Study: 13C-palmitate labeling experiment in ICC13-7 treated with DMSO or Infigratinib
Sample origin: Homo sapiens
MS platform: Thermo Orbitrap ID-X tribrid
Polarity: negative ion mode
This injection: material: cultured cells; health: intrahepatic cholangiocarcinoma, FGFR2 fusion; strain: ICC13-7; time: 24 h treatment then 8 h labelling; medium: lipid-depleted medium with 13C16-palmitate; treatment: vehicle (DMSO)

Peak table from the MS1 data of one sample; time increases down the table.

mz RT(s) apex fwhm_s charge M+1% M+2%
193.054 245 1.1e5 15 - - -
116.929 245 1.1e6 5 - - -
175.043 245 8.3e5 7 - - -
115.076 245 4.2e5 7 - - -
126.905 245 3.4e5 11 - - -
134.895 245 2.3e5 7 - - -
121.029 247 1.6e6 16 1 5 -
218.103 247 1.2e6 11 1 9 -
110.976 247 4.5e5 9 1 1 -
236.087 247 1.3e5 16 - - -
172.062 247 1.2e5 20 1 8 -
127.077 247 1.1e5 7 - - -
100.986 247 1.1e5 21 - - -
115.040 248 8.0e5 7 - - -
178.051 248 5.6e5 9 - - -
147.066 248 1.4e5 16 - - -
127.076 249 1.3e5 5 - - -
116.929 250 1.2e6 5 - - -
134.895 250 2.5e5 7 - - -
117.929 250 1.3e5 7 - - -
87.009 251 5.2e5 14 - - -
115.076 251 3.8e5 11 - - -
289.102 251 2.1e5 47 1 13 -
194.906 251 1.7e5 14 - - -
127.076 251 1.6e5 11 - - -
176.047 251 1.4e5 49 - - -
147.066 251 1.3e5 10 - - -
134.895 252 5.2e5 11 - - -
178.051 252 5.2e5 7 - - -
126.905 252 3.3e5 9 - - -
117.929 252 3.3e5 17 - - -
146.028 252 2.5e5 5 1 4 3
115.004 252 1.8e5 14 - - -
234.081 254 2.7e5 25 1 11 -
110.976 254 2.5e5 14 - - -
281.099 254 1.2e5 43 - - -
115.040 255 1.2e6 7 - - -
119.071 255 2.8e5 7 - - -
161.914 255 2.2e5 21 - - -
188.093 255 1.1e5 10 - - -
147.066 256 1.6e5 11 1 7 -
82.954 256 1.5e5 31 - - -
174.023 256 1.2e5 12 1 5 4
175.043 257 1.2e6 5 1 11 -
146.028 257 2.8e5 9 - - -
141.924 257 1.8e5 7 - - -
137.025 257 1.4e5 4 - - -
129.056 257 1.1e5 7 - - -
115.040 258 1.4e6 7 - - -
134.047 258 5.5e5 16 - - -
115.004 258 1.8e5 7 - - -
188.093 258 1.0e5 20 1 15 -
121.029 259 4.7e5 9 - - -
141.924 259 2.0e5 11 - - -
161.914 259 1.7e5 7 - - -
137.024 260 2.2e5 11 - - -
126.905 260 2.1e5 11 - - -
115.040 261 1.8e6 4 1 6 -
116.928 261 1.6e6 9 - - -
121.029 261 5.3e5 8 - - -
134.895 261 4.5e5 13 - - -
176.047 261 1.5e5 18 - - -
127.076 261 1.2e5 18 - - -
134.047 263 7.1e5 7 - - -
115.076 263 2.9e5 13 - - -
194.906 263 1.5e5 4 - - -
115.040 264 1.6e6 4 1 7 -
117.929 264 3.2e5 30 - - -
85.030 265 4.7e5 20 1 4 -
311.169 265 4.1e5 29 - - -
134.047 266 9.2e5 5 1 5 -
166.018 266 1.7e5 16 - - -
186.114 266 1.3e5 13 1 11 -
94.981 267 1.3e5 11 - - -
116.928 268 1.7e6 7 1 11 -
121.029 268 3.9e5 11 - - -
190.054 268 3.6e5 9 1 6 -
134.895 268 2.9e5 9 - - -
119.071 268 2.1e5 8 - - -
137.025 268 1.5e5 6 - - -
193.054 268 1.2e5 13 - - -
134.047 269 8.7e5 7 1 5 -
194.906 269 1.5e5 7 - - -
134.895 270 3.8e5 16 - - -
141.924 270 2.2e5 22 - - -
134.047 272 9.3e5 12 - - -
161.914 272 3.9e5 16 - - -
103.040 272 3.2e5 21 - - -
137.024 272 1.6e5 9 - - -
143.108 272 1.2e5 97 - - -
296.082 272 1.1e5 33 - - -
190.054 272 4.2e5 10 - - -
141.924 272 2.0e5 4 - - -
193.054 272 1.1e5 4 - - -
94.982 274 1.1e5 9 - - -
161.914 275 3.5e5 7 - - -
194.906 276 1.4e5 7 - - -
176.043 276 1.2e5 32 - - -
182.013 276 1.2e5 11 - - -
186.114 276 1.0e5 7 - - -
175.043 277 1.6e6 6 - - -
121.029 277 2.8e5 7 - - -
117.929 277 1.7e5 4 - - -
193.054 277 1.1e5 4 - - -
178.051 278 1.4e5 7 - - -
191.028 278 1.0e5 28 - - -
116.928 279 1.3e6 4 - - -
87.009 280 1.4e6 16 - - -
161.914 280 4.1e5 17 - - -
194.906 281 1.3e5 4 - - -
123.989 283 1.3e5 8 - - -
146.966 283 1.5e5 20 - - -
175.043 286 1.6e6 7 1 10 -
116.928 286 1.5e6 7 - - -
161.914 286 3.7e5 5 - - -
194.906 286 1.6e5 7 - - -
76.970 287 1.6e6 18 - - -
123.989 287 1.4e5 5 - - -
176.043 287 1.2e5 9 - - -
89.024 289 1.3e5 29 - - -
134.895 290 3.0e5 9 - - -
175.043 292 1.8e6 4 - - -
116.928 292 1.7e6 3 - - -
115.040 292 1.6e6 9 - - -
121.029 292 2.5e5 9 - - -
194.906 292 1.7e5 4 - - -
87.009 294 7.9e5 9 - - -
193.054 294 1.6e5 19 - - -
233.046 294 1.1e5 140 - - -
141.924 295 2.0e5 16 - - -
73.030 296 4.9e5 29 - - -
114.936 296 1.0e5 5 - - -
131.071 297 1.5e5 4 - - -
111.020 298 2.0e5 7 - - -
178.051 299 2.2e5 7 - - -
122.976 299 1.3e5 11 - - -
115.040 300 1.7e6 7 - - -
117.929 300 3.5e5 7 - - -
89.024 300 2.8e5 11 - - -
116.928 301 1.8e6 8 - - -
175.043 301 1.8e6 4 - - -
180.058 301 1.3e5 7 - - -
103.040 303 4.4e5 15 - - -
117.929 303 4.1e5 13 - - -
115.040 304 1.8e6 9 - - -
111.020 304 4.0e5 9 - - -
131.071 304 2.5e5 7 1 9 -
146.028 304 1.1e5 11 1 4 -
76.970 305 1.5e6 9 - - -
103.040 305 4.8e5 6 - - -
121.029 305 1.9e5 16 - - -
193.054 305 1.8e5 9 - - -
87.045 305 1.6e5 33 - - -
194.906 307 2.0e5 15 - - -
147.066 307 1.7e5 20 - - -
176.043 307 1.6e5 22 - - -
115.040 308 1.8e6 11 - - -
103.040 308 6.7e5 5 - - -
134.895 308 5.4e5 27 - - -
130.051 308 1.6e5 16 - - -
146.028 308 1.1e5 13 1 4 -
89.024 309 3.9e5 9 - - -
131.071 309 3.0e5 18 - - -
175.043 310 1.7e6 3 - - -
134.895 310 3.5e5 4 1 1 52
122.976 310 2.1e5 18 - - -
127.076 310 1.9e5 9 - - -
180.058 310 1.8e5 9 - - -
115.004 310 1.6e5 9 - - -
145.051 310 1.2e5 7 1 14 -
212.075 312 1.0e6 42 1 8 -
103.040 312 8.1e5 5 - - -
82.954 312 1.5e5 66 - - -
99.926 312 1.4e5 75 - - -
115.040 312 1.5e6 9 - - -
111.020 312 3.8e5 9 1 8 -
141.924 312 1.9e5 18 - - -
117.056 312 1.2e5 20 - - -
76.970 314 1.5e6 9 - - -
311.169 314 6.1e5 89 1 18 -
297.153 314 3.1e5 22 1 18 -
194.906 314 2.1e5 4 - - -
234.081 314 1.9e5 29 1 16 -
147.066 314 1.6e5 4 - - -
176.043 314 1.4e5 4 - - -
236.087 314 1.1e5 27 - - -
103.040 315 1.1e6 5 - - -
180.058 315 2.0e5 4 - - -
176.047 315 9.8e4 10 - - -
134.895 316 5.7e5 13 - - -
117.929 316 4.2e5 11 - - -
127.076 316 2.2e5 18 1 8 -
194.906 318 2.0e5 7 - - -
147.066 318 1.7e5 11 1 8 -
103.040 319 1.2e6 4 - - -
176.043 319 1.5e5 4 - - -
177.023 319 1.1e5 33 - - -
111.020 320 5.8e5 24 - - -
325.184 320 2.6e5 138 - - -
94.981 320 1.8e5 18 - - -
178.051 321 5.3e5 12 1 7 -
180.058 321 2.9e5 9 - - -
130.051 321 2.3e5 7 - - -
192.049 323 5.1e5 20 1 10 -
71.014 323 1.3e5 60 - - -
186.114 323 1.1e5 4 - - -
103.040 323 1.3e6 4 - - -
130.051 323 3.3e5 4 - - -
136.892 323 1.1e5 4 - - -
76.970 325 1.6e6 27 - - -
117.929 325 3.6e5 15 - - -
122.976 325 2.8e5 23 - - -
131.071 325 2.0e5 13 - - -
193.054 325 1.9e5 20 - - -
526.165 325 1.8e5 22 1 30 -
194.906 325 1.6e5 13 - - -
137.024 325 1.5e5 24 - - -
188.093 325 1.4e5 26 1 11 12
213.078 325 9.8e4 11 - - -
134.895 326 5.3e5 9 - - -
166.018 326 4.9e5 13 - - -
190.054 326 4.6e5 12 - - -
289.119 327 3.5e5 20 1 21 -
297.153 327 2.8e5 77 - - -
186.114 327 2.2e5 11 1 11 -
96.977 327 9.8e4 18 - - -
103.040 328 1.4e6 4 - - -
176.043 328 1.7e5 11 - - -
218.103 329 9.4e5 24 - - -
249.055 329 1.8e5 46 1 15 -
71.050 329 1.1e5 20 - - -
222.044 329 1.1e5 24 - - -
175.043 330 1.8e6 4 - - -
116.929 330 1.7e6 9 - - -
134.895 330 3.1e5 7 - - -
180.034 330 1.5e5 9 - - -
76.970 331 1.7e6 7 - - -
191.028 331 4.0e5 22 2 27 -
263.081 331 1.3e5 20 - - -
149.044 331 1.0e5 9 - - -
103.040 332 1.4e6 6 1 4 3
130.051 332 6.5e5 11 - - -
111.020 332 4.2e5 9 - - -
197.028 332 2.2e5 14 2 23 -
193.054 334 2.1e5 11 - - -
189.034 334 1.7e5 13 - - -
89.024 336 1.3e6 20 - - -
207.069 336 1.2e6 18 - - -
262.579 336 4.2e5 33 - - -
115.041 336 1.2e5 9 - - -
213.078 336 1.0e5 11 - - -
178.051 337 1.6e6 4 - - -
103.040 337 8.6e5 7 - - -
130.051 337 6.8e5 7 1 6 21
111.020 337 1.9e5 9 - - -
117.929 338 3.6e5 9 - - -
158.028 338 1.2e5 24 - - -
116.929 339 1.4e6 4 - - -
103.040 339 1.3e6 12 - - -
88.040 340 4.2e5 18 - - -
204.067 340 1.6e5 20 1 14 -
115.041 340 1.1e5 7 - - -
97.030 340 1.1e5 29 - - -
100.004 340 1.0e5 15 - - -
180.058 341 1.8e6 7 1 3 -
130.051 341 7.3e5 8 - - -
176.043 341 2.0e5 11 1 9 -
114.936 341 1.6e5 17 - - -
76.970 342 1.7e6 13 - - -
166.018 342 5.3e5 15 1 6 22
176.047 342 2.3e5 4 1 5 9
116.929 343 1.8e6 4 1 1 -
140.986 343 7.9e5 12 - - -
160.062 343 1.0e5 7 - - -
134.895 345 6.5e5 24 - - -
166.018 345 5.4e5 4 - - -
189.034 345 3.3e5 29 - - -
117.929 345 3.1e5 15 - - -
193.054 345 2.3e5 9 - - -
176.043 345 2.2e5 13 - - -
134.061 345 1.8e5 5 - - -
194.906 345 1.5e5 11 - - -
147.066 345 1.1e5 19 - - -
140.986 345 4.2e5 7 - - -
131.071 345 2.3e5 18 - - -
136.892 345 1.9e5 20 - - -
197.028 345 1.4e5 15 - - -
135.945 345 1.0e5 60 - - -
103.040 347 7.2e5 11 - - -
143.057 347 7.0e5 5 - - -
113.036 347 1.1e5 42 - - -
96.977 347 1.0e5 15 - - -
175.043 348 1.5e6 6 1 19 9
116.928 348 1.3e6 10 - - -
116.929 350 1.5e6 4 - - -
140.986 350 1.2e6 7 - - -
132.012 350 3.7e5 7 - - -
144.030 350 1.7e5 7 - - -
132.058 350 1.3e5 11 - - -
76.970 351 1.6e6 7 - - -
134.061 351 3.8e5 10 1 8 -
122.976 351 2.5e5 12 1 4 -
194.906 351 1.3e5 13 - - -
213.078 351 1.1e5 20 - - -
132.012 352 9.7e5 7 - - -
179.054 352 5.4e5 7 1 5 6
140.986 352 5.2e5 5 - - -
143.057 352 3.6e5 7 - - -
193.054 353 2.5e5 8 1 9 -
136.068 353 2.0e5 12 - - -
115.004 353 1.4e5 22 - - -
184.020 353 1.4e5 20 - - -
237.055 353 1.4e5 38 - - -
168.025 353 1.1e5 10 - - -
196.029 353 9.9e4 17 - - -
140.986 354 4.7e5 4 - - -
130.051 354 3.3e5 6 - - -
136.892 354 9.9e4 7 - - -
76.970 356 1.7e6 11 - - -
212.075 356 1.1e6 36 - - -
77.970 356 9.8e4 292 - - -
140.986 357 1.5e6 11 - - -
132.012 357 9.9e5 7 - - -
115.040 357 6.0e5 9 - - -
134.895 357 2.1e5 9 - - -
132.012 358 1.4e6 7 - - -
88.040 358 6.8e5 9 1 4 -
437.214 358 3.6e5 13 1 19 -
281.099 358 2.8e5 18 1 11 -
117.929 358 2.7e5 11 - - -
318.029 358 2.6e5 18 1 16 -
122.976 358 2.1e5 7 - - -
220.108 358 1.9e5 13 - - -
96.977 358 1.5e5 11 - - -
240.085 358 1.1e5 18 - - -
144.067 358 1.0e5 4 - - -
134.895 359 5.6e5 25 - - -
114.936 359 1.9e5 27 - - -
176.043 359 1.7e5 4 - - -
152.002 359 1.5e5 7 - - -
132.012 360 1.8e6 7 1 4 6
143.057 360 1.2e6 22 - - -
89.024 360 9.9e5 14 - - -
103.040 360 6.3e5 9 - - -
160.062 360 2.2e5 26 - - -
222.077 360 2.0e5 39 - - -
218.100 360 1.5e5 7 - - -
208.069 360 1.2e5 53 - - -
394.194 360 1.2e5 16 - - -
421.130 360 1.1e5 55 - - -
144.030 360 1.0e5 14 - - -
175.043 361 1.3e6 4 - - -
115.040 361 1.1e6 13 - - -
116.929 361 8.9e5 4 1 1 -
157.077 361 3.3e5 11 - - -
136.020 361 1.1e5 7 - - -
289.102 362 9.2e5 14 1 15 6
88.040 362 6.0e5 23 1 5 -
333.091 362 4.6e5 14 1 15 -
403.120 362 1.3e5 58 - - -
167.035 362 1.2e5 14 1 11 -
132.013 363 1.6e6 8 1 5 7
103.040 363 2.8e5 9 - - -
152.002 363 2.4e5 5 - - -
176.043 365 2.1e5 7 - - -
178.051 366 1.3e6 5 1 1 -
175.043 366 1.3e6 5 1 5 -
140.986 366 4.7e5 9 - - -
143.058 366 2.4e5 5 - - -
144.067 366 1.5e5 11 1 12 -
103.040 367 7.1e5 14 1 5 3
152.002 367 3.3e5 4 - - -
95.980 367 1.7e5 233 - - -
141.924 367 9.8e4 4 - - -
180.058 368 1.8e6 4 1 6 1
143.057 368 1.3e6 14 - - -
140.986 368 1.2e6 9 - - -
189.034 368 2.9e5 4 - - -
144.067 368 2.7e5 10 - - -
122.976 369 1.8e5 16 - - -
287.122 369 1.1e5 36 - - -
132.012 370 1.5e6 9 1 8 4
134.895 370 1.3e5 6 - - -
166.018 372 2.0e5 14 - - -
215.090 372 1.4e5 44 - - -
175.045 372 1.2e5 7 - - -
132.012 372 1.4e6 7 1 8 9
116.929 372 5.0e5 5 - - -
180.058 372 3.8e5 9 - - -
179.054 372 1.4e5 8 1 14 -
140.986 374 8.6e5 12 - - -
189.034 374 3.2e5 19 1 8 -
117.929 374 2.4e5 11 - - -
134.061 374 1.2e5 7 - - -
130.051 375 6.3e5 19 - - -
134.895 375 4.8e5 14 - - -
176.047 375 2.8e5 20 1 15 3
176.043 375 2.1e5 14 1 20 4
136.020 375 1.8e5 7 - - -
184.020 375 1.6e5 19 2 15 -
